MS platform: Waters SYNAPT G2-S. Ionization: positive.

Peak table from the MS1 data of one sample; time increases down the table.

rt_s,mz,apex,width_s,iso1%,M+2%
742,251.027,1.3e3,23,-,-
757,251.020,8.5e2,4,-,-
757,281.143,1.0e3,20,-,-
759,251.029,8.4e2,3,-,-
765,161.048,8.9e2,3,-,-
769,104.999,1.1e3,43,-,-
772,251.027,1.1e3,9,-,-
773,262.055,8.6e2,9,-,-
774,341.209,1.1e3,2,-,-
780,361.081,8.9e2,6,-,-
783,354.157,8.6e2,5,-,-
784,336.991,2.0e3,39,-,-
784,610.156,9.2e2,21,-,-
784,684.172,8.8e2,13,-,-
785,133.029,1.0e3,4,-,-
793,281.144,8.9e2,3,-,-
794,337.087,1.2e3,2,-,-
794,255.129,9.1e2,2,-,-
797,684.172,8.5e2,14,-,-
797,236.054,1.0e3,3,-,-
797,360.349,1.2e3,33,-,-
797,161.041,2.5e3,12,-,-
800,337.085,1.5e3,10,-,-
800,281.144,8.5e2,10,-,-
800,251.028,1.0e3,14,-,-
821,417.049,1.3e3,40,-,-
825,133.029,1.3e3,29,-,-
827,119.014,1.6e3,3,-,-
835,161.041,2.3e3,22,-,-
835,104.999,1.2e3,61,-,-
837,251.027,1.0e3,6,-,-
841,251.029,8.6e2,1,-,-
841,136.009,9.6e2,11,-,-
841,160.045,7.0e3,380,-,-
841,116.999,5.4e3,480,-,-
851,115.019,2.1e3,94,-,-
854,251.026,9.4e2,11,-,-
855,341.209,8.5e2,2,36,-
855,298.169,8.9e2,9,-,-
864,297.137,1.1e3,5,25,-
864,161.041,2.6e3,17,-,-
865,304.289,8.8e2,6,22,-
867,141.034,2.3e3,151,-,-
868,191.068,2.8e3,350,-,-
868,361.080,1.1e3,9,-,-
876,337.084,1.1e3,13,22,-
878,300.230,9.0e2,3,27,-
878,135.008,1.1e4,353,-,-
879,262.054,9.5e2,25,-,-
881,129.035,1.6e3,63,-,-
888,297.138,9.8e2,27,28,-
888,159.044,6.6e4,499,-,-
888,78.985,5.3e3,152,-,-
889,131.014,6.1e3,484,-,-
895,237.017,3.9e3,456,-,-
896,236.056,1.1e3,4,-,-
896,238.019,8.6e2,5,-,-
896,337.084,1.3e3,26,-,-
896,219.008,8.4e2,21,-,-
902,297.138,9.7e2,14,27,-
904,427.288,8.4e2,4,-,-
905,230.098,9.7e2,8,-,-
906,103.020,1.3e3,75,-,-
906,113.004,1.5e3,105,-,-
906,384.249,8.4e2,14,-,-
908,161.048,9.1e2,1,-,-
908,136.011,8.7e2,7,-,-
910,337.090,9.4e2,4,-,-
915,178.055,9.3e2,8,-,-
916,333.324,1.4e3,3,14,-
919,251.028,1.2e3,37,-,-
920,136.009,1.1e3,5,-,-
921,177.053,5.4e3,263,-,-
930,361.081,1.2e3,39,-,-
930,255.128,8.9e2,9,-,-
942,263.097,1.1e3,8,-,-
945,686.167,1.1e3,3,-,-
955,687.169,1.5e3,11,-,-
956,686.170,3.1e3,14,-,-
956,761.181,1.4e3,8,-,-
957,685.172,4.2e3,15,-,-
958,762.181,8.5e2,4,-,-
967,758.186,1.0e4,17,-,-
967,760.185,5.6e3,17,48,23
967,262.054,9.9e2,30,-,-
968,759.187,6.7e3,17,-,-
970,875.231,8.9e2,7,-,-
971,873.225,1.5e3,15,-,-
975,93.000,9.5e2,27,-,-
975,832.200,1.1e4,15,-,-
975,835.200,4.0e3,16,42,-
975,874.226,1.4e3,15,60,-
976,191.069,1.6e3,8,-,-
976,337.084,9.8e2,20,-,-
977,833.201,9.0e3,15,80,-
980,911.215,1.1e3,3,-,-
981,949.240,1.8e3,16,-,-
981,550.605,8.9e2,15,-,-
982,761.178,1.1e3,3,-,-
984,947.239,2.0e3,16,-,-
986,906.215,1.4e4,18,87,70
986,950.237,1.0e3,10,-,-
987,948.240,2.0e3,18,-,-
995,985.226,1.4e3,15,-,-
997,980.231,1.4e4,21,85,82
997,1021.255,2.2e3,17,-,-
998,1022.256,2.3e3,20,92,-
1000,1024.254,1.3e3,16,60,26
1009,1055.247,1.4e4,24,96,60
1009,1054.247,1.2e4,26,-,-
1009,1096.271,2.4e3,22,105,-
1009,1095.271,2.2e3,23,-,-
1009,1171.284,9.7e2,5,70,-
1009,1099.270,9.1e2,20,-,-
1016,1098.269,1.5e3,21,-,-
1024,1129.261,8.8e3,28,99,69
1024,1128.261,7.5e3,36,-,-
1024,1169.285,2.2e3,27,105,-
1024,687.168,1.3e3,16,-,-
1024,1173.282,9.7e2,19,-,-
1024,762.182,9.0e2,20,22,-
1026,1134.252,8.4e2,10,-,-
1032,1171.284,2.5e3,29,63,-
1037,1133.265,1.4e3,5,-,-
1037,613.154,9.7e2,30,-,-
1041,1021.254,8.7e2,8,-,-
1047,1131.259,2.7e3,9,-,-
1053,1172.281,9.6e2,9,-,-
1054,873.225,8.8e2,5,-,-
1054,1171.286,1.2e3,3,51,-
1054,214.247,9.8e2,47,-,-
1055,611.157,3.2e3,58,-,-
1055,486.482,9.3e2,6,-,-
1058,1131.267,1.3e3,6,-,-
1058,907.221,1.7e3,9,-,-
1060,1129.262,1.9e3,12,-,-
1061,1095.270,8.8e2,5,-,-
1064,501.032,1.1e3,28,-,-
1064,948.241,1.0e3,6,-,-
1065,191.069,1.2e3,2,20,-
1065,1170.288,9.7e2,6,-,-
1065,486.482,1.1e3,17,-,-
1067,981.235,1.8e3,8,-,-
1068,1096.269,9.2e2,3,-,-
1068,337.087,8.4e2,9,-,-
1075,1128.261,1.3e3,7,-,-
1075,1055.248,1.7e3,3,-,-
1077,1022.254,9.7e2,7,-,-
1078,129.034,9.1e2,15,-,-
1078,909.224,8.6e2,7,-,-
1079,761.193,1.0e3,3,-,-
1081,948.241,9.4e2,10,-,-
1082,1128.261,1.2e3,32,-,-
1082,1130.272,1.1e3,5,64,32
1083,980.240,9.4e2,6,-,-
1086,983.230,1.1e3,46,-,-
1088,909.221,1.1e3,7,-,-
1088,1056.246,1.7e3,47,-,-
1088,949.248,9.1e2,4,-,-
1088,874.222,8.5e2,5,-,-
1091,980.229,2.1e3,19,-,-
1093,947.241,1.3e3,21,-,-
1093,873.234,8.7e2,2,-,-
1094,874.225,1.1e3,11,-,-
1094,1096.270,9.8e2,11,-,-
1094,1130.269,8.6e2,3,-,-
1096,949.237,1.0e3,6,-,-
1096,442.159,9.6e2,31,-,-
1096,761.190,1.2e3,2,51,-
1096,909.224,8.5e2,2,-,-
1102,762.180,8.9e2,12,35,-
1102,873.223,1.3e3,9,-,-
1102,908.223,1.3e3,6,-,-
1103,444.039,1.2e3,40,-,-
1104,1022.263,1.0e3,4,-,-
1104,1129.262,1.3e3,64,-,-
1104,115.019,1.0e3,11,-,-
1104,1097.270,8.8e2,6,-,-
1105,873.225,1.4e3,6,-,-
1109,875.224,1.0e3,9,-,-
1109,514.513,1.6e3,6,-,-
1109,497.038,1.2e3,109,-,-
1109,1022.254,1.1e3,8,-,-
1109,448.032,9.2e2,15,-,-
1110,1023.250,1.1e3,6,-,-
1110,1095.272,9.9e2,8,-,-
1114,501.032,1.1e3,47,-,-
1114,92.999,8.8e2,2,-,-
1114,875.230,8.5e2,5,-,-
1114,337.083,8.5e2,10,-,-
1115,910.214,8.6e2,2,-,-
1115,947.241,1.4e3,14,-,-
1115,874.226,1.3e3,13,-,-
1119,446.035,1.1e3,19,-,-
1119,1130.260,1.3e3,26,82,-
1120,835.199,1.2e3,61,-,-
1120,538.140,1.1e3,10,-,-
1120,1021.255,1.2e3,18,-,-
1122,908.215,1.9e3,21,-,-
1124,1097.272,1.0e3,4,-,-
1129,950.240,8.4e2,17,-,-
1130,499.035,1.6e3,109,-,-
1130,613.154,1.4e3,55,-,-
1131,444.040,1.2e3,6,-,-
1137,947.239,1.5e3,10,-,-
1137,982.232,1.6e3,14,48,-
1137,874.225,1.2e3,13,-,-
1140,874.232,1.1e3,6,-,-
1140,501.035,9.1e2,6,-,-
1146,980.230,2.1e3,68,-,-
1146,1022.255,1.3e3,15,101,-
1146,948.239,1.4e3,24,-,-
1146,1055.255,1.1e3,6,-,-
1147,949.238,1.4e3,18,-,-
1147,1057.244,1.2e3,40,-,-
1147,1097.269,1.1e3,28,-,-
1147,1095.268,9.9e2,14,-,-
1148,1129.259,1.3e3,9,-,-
1149,982.237,1.2e3,8,-,-
1150,1170.282,8.7e2,11,-,-
1150,835.203,1.1e3,3,-,-
1158,515.514,8.9e2,5,27,-
1158,948.239,1.4e3,7,-,-
1158,1021.256,1.2e3,11,-,-
1158,1024.258,8.9e2,2,-,-
1160,1056.253,1.5e3,5,-,-
1160,909.215,1.4e3,12,51,-
1162,835.201,1.3e3,6,-,-
1162,444.038,1.1e3,42,-,-
1162,982.234,1.7e3,3,-,-
1164,1129.261,1.2e3,9,-,-
1164,1021.254,1.2e3,10,-,-
1164,1023.258,1.1e3,4,-,-
1164,1023.250,1.4e3,4,-,-
1164,1131.264,8.4e2,4,-,-
1164,688.165,9.7e2,7,-,-
1165,982.227,1.9e3,28,-,-
1167,1055.249,1.2e3,5,-,-
1170,950.238,8.9e2,21,50,-
1170,1096.281,8.8e2,3,-,-
1175,907.216,2.3e3,102,-,-
1175,947.240,2.1e3,14,-,-
1175,1095.269,1.1e3,5,-,-
1175,981.234,1.8e3,3,-,-
1175,980.238,1.7e3,3,-,-
1175,1129.260,1.4e3,14,-,-
1176,908.224,8.9e2,5,-,-
1177,458.453,2.0e3,94,-,-
1177,1130.260,1.5e3,19,-,-
1178,446.035,1.5e3,10,-,-
1178,909.221,1.2e3,5,-,-
1178,1170.280,9.0e2,9,115,-
1178,835.208,9.9e2,3,-,-
1180,1055.246,1.7e3,52,99,-
1180,1096.270,1.2e3,10,-,-
1180,835.199,1.5e3,21,-,-
1181,762.184,1.3e3,3,-,-
1185,950.242,9.0e2,4,38,-
1188,1054.246,1.8e3,63,-,-
1189,1128.261,1.3e3,5,88,-
1190,874.226,1.5e3,55,-,-
1190,799.207,9.2e2,4,-,-
1190,799.211,8.7e2,13,-,-
1192,906.215,2.7e3,126,-,-
1192,442.160,1.0e3,3,-,-
1192,950.238,9.8e2,20,-,-
1193,1097.270,1.1e3,11,-,-
1194,688.167,9.6e2,29,-,-
1195,1021.256,1.6e3,50,-,-
1199,1024.261,9.4e2,11,29,-
1201,949.239,1.8e3,36,43,-
1201,1054.254,1.2e3,6,-,-
1201,835.206,9.0e2,3,-,-
1201,908.227,9.7e2,3,-,-
1207,907.217,2.7e3,58,-,-
1207,334.327,1.1e3,6,-,-
1207,1057.244,1.1e3,24,-,-
1207,950.238,1.0e3,19,61,-
1207,515.516,1.1e3,44,-,-
1209,1024.253,9.1e2,24,-,-
1213,1129.261,1.6e3,21,-,-
1213,908.215,2.2e3,92,-,-
1216,836.201,9.0e2,14,-,-
1217,1095.269,1.3e3,16,-,-
1217,1130.266,1.1e3,6,88,-
1219,236.055,8.9e2,18,-,-
1220,361.352,2.4e3,167,-,-
1220,1022.256,1.6e3,71,80,-
1221,1170.278,8.4e2,5,-,-
1221,1057.248,1.0e3,3,-,-
1224,909.214,1.4e3,16,-,-
1227,1097.260,8.8e2,3,-,-
1228,1170.283,1.0e3,6,-,-
1230,950.240,9.1e2,19,48,-
1231,688.168,1.1e3,27,-,-
1231,336.087,1.6e3,120,-,-
1231,1171.293,9.1e2,2,-,-
1231,1024.255,9.1e2,8,-,-
1232,981.231,2.2e3,41,-,-
1232,1095.276,1.2e3,3,-,-
1232,149.023,1.6e3,43,-,-
1232,240.261,8.9e2,17,-,-
1233,1056.246,1.7e3,16,-,-
1233,1098.272,8.6e2,10,-,-
1234,501.033,9.8e2,28,-,-
1234,1129.265,1.2e3,4,-,-
1236,983.229,1.4e3,16,-,-
1236,1024.253,9.4e2,17,-,-
1236,115.019,8.7e2,72,-,-
1238,1130.267,1.1e3,9,-,-
1245,875.229,1.3e3,3,-,-
1247,1097.262,8.7e2,4,-,-
1247,1097.270,1.3e3,21,-,-
1250,873.225,2.2e3,260,-,-
1250,982.230,2.0e3,74,41,-
1250,1128.259,1.3e3,6,-,-
1251,1057.242,1.0e3,21,-,-
1252,1024.255,8.6e2,11,-,-
1252,908.213,2.0e3,14,-,-
1252,1130.259,1.2e3,14,-,-
1255,909.204,8.9e2,5,-,-
1256,538.139,1.4e3,9,44,-
1256,236.053,9.6e2,6,-,-
1256,459.456,1.0e3,12,-,-
1256,444.038,9.0e2,6,-,-
1258,835.200,1.4e3,27,-,-
1259,237.018,1.1e3,11,-,-
1261,835.200,1.5e3,18,-,-
1262,1057.248,1.2e3,9,-,-
1262,1055.245,1.8e3,26,-,-
1264,161.041,1.0e3,57,-,-
1264,515.516,1.2e3,14,-,-
1265,240.261,1.2e3,8,-,-
1266,982.232,2.0e3,15,-,-
1266,1128.261,1.1e3,7,-,-
1266,1057.253,9.9e2,3,-,-
1266,799.210,9.2e2,13,-,-
1266,1130.260,1.4e3,43,-,-
1267,835.190,1.1e3,6,-,-
1267,1096.265,9.4e2,8,-,-
1273,444.041,9.2e2,16,-,-
1274,486.483,1.7e3,85,-,-
1274,1021.255,1.5e3,64,-,-
1274,762.184,1.0e3,34,-,-
1274,1022.271,8.7e2,4,-,-
1275,948.240,2.0e3,30,-,-
1275,1095.270,1.2e3,5,-,-
1277,1130.263,1.2e3,5,-,-
1277,161.042,9.3e2,4,-,-
1278,834.205,1.9e3,9,-,-
1278,236.053,8.7e2,5,-,-
1279,1024.253,9.5e2,24,-,-
1279,949.240,1.6e3,22,-,-
1279,907.205,8.8e2,2,-,-
1284,1097.261,1.1e3,8,-,-
1287,1055.238,1.3e3,8,-,-
1289,948.240,1.8e3,28,-,-
1289,1057.243,1.1e3,8,-,-
1289,1096.276,1.0e3,9,-,-
1289,799.209,9.1e2,14,-,-
1289,515.515,9.7e2,23,-,-
1291,687.172,2.2e3,5,-,-
1293,874.226,1.8e3,88,-,-
1294,980.231,2.3e3,125,-,-
1294,1169.285,8.7e2,23,-,-
1299,1054.246,1.9e3,106,-,-
1299,982.230,2.0e3,54,26,43
1299,949.239,1.6e3,30,-,-
1303,1128.263,1.2e3,4,-,-
1304,613.155,1.9e3,81,-,-
1305,950.238,8.6e2,7,-,-
1307,833.205,2.5e3,4,-,-
1307,1056.246,1.9e3,36,-,-
1307,1129.261,1.4e3,13,-,-
1308,875.225,1.7e3,43,55,-
1308,688.173,9.1e2,7,-,-
1308,1055.235,8.6e2,1,-,-
1308,688.168,1.2e3,38,-,-
1309,161.041,8.8e2,5,-,-
1309,1024.258,9.7e2,13,-,-
1314,550.606,8.9e2,2,-,-
1317,1130.269,1.2e3,7,-,-
1320,1128.262,1.4e3,15,58,-
1322,334.326,1.3e3,33,-,-
1322,980.231,2.4e3,11,-,-
1323,1021.256,1.4e3,21,-,-
1323,1129.262,1.3e3,19,-,-
1326,161.041,9.7e2,16,-,-
1327,836.199,1.0e3,13,-,-
1328,1024.257,9.1e2,10,-,-
1328,1171.288,8.9e2,3,-,-
1329,1056.233,1.5e3,3,-,-
1330,908.215,2.8e3,25,-,-
1333,799.211,1.0e3,26,-,-
1336,909.213,1.4e3,25,50,-
1336,1021.257,1.3e3,7,-,-
1336,614.153,8.5e2,14,-,-
1337,983.229,1.4e3,12,62,24
1339,761.188,1.3e3,6,-,-
1339,444.038,1.2e3,16,-,-
